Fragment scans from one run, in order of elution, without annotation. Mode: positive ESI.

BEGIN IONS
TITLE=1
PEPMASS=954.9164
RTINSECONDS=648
564.6412 100
607.5613 5
627.5187 4
627.5436 4
633.5793 21
653.5508 13
655.5621 6
872.7743 24
909.7775 7
937.8218 14
END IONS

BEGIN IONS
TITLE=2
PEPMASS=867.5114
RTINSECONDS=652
253.2518 4
579.5305 100
580.5345 78
582.1164 4
END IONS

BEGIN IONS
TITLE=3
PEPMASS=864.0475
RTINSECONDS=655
562.5263 4
563.5391 40
564.5391 90
565.5512 5
566.5585 8
577.5191 10
578.5197 17
589.5525 40
590.5547 100
592.5697 6
603.5358 4
604.5389 6
618.5893 4
846.7937 27
END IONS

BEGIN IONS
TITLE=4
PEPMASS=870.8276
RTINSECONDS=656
579.5314 2
580.5349 11
581.5395 26
582.5405 37
583.5454 21
590.6520 1
591.6559 4
592.6698 5
870.8232 100
END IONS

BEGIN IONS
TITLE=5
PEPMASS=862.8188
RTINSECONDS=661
473.3423 3
561.5027 3
563.5001 4
563.5372 24
565.5641 15
575.4943 4
575.5145 8
577.5134 21
579.5301 5
589.5524 48
591.5558 11
591.5941 3
592.6711 6
593.6823 5
594.6678 5
605.5460 4
677.6191 5
677.6352 9
761.5892 6
761.8290 13
775.5429 5
775.8400 10
775.8678 5
813.8392 3
845.7731 4
845.8173 5
845.8547 5
862.8090 100
END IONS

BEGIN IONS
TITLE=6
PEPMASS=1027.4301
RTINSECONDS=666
633.9274 15
634.9315 85
635.9224 5
760.0305 11
1027.4275 100
END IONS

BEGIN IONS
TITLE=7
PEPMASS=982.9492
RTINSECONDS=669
592.6716 100
900.8042 6
982.9434 24
END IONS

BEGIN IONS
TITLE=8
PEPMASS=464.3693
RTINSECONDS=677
74.0982 55
88.1154 3
302.1480 5
361.9665 3
447.4064 3
464.3694 100
END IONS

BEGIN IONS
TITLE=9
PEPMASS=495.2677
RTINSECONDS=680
344.9708 3
413.2643 100
495.2650 15
END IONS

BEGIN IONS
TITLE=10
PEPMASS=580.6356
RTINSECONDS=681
301.1405 95
302.1442 100
384.4180 14
426.4655 26
492.5526 4
END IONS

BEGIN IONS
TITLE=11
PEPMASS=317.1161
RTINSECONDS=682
128.9536 4
197.0389 4
256.9696 6
282.2652 3
317.1116 100
END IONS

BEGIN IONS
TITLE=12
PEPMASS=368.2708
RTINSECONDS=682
88.1135 100
89.0802 3
89.1164 37
90.1177 4
102.1324 4
199.9715 8
302.1411 5
323.3054 9
368.2675 76
END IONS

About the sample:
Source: Mus musculus
Material: dorsal root ganglia
Strain: C57BL/6
Time: 16 weeks of age
Treatment: high-fat diet
Dataset: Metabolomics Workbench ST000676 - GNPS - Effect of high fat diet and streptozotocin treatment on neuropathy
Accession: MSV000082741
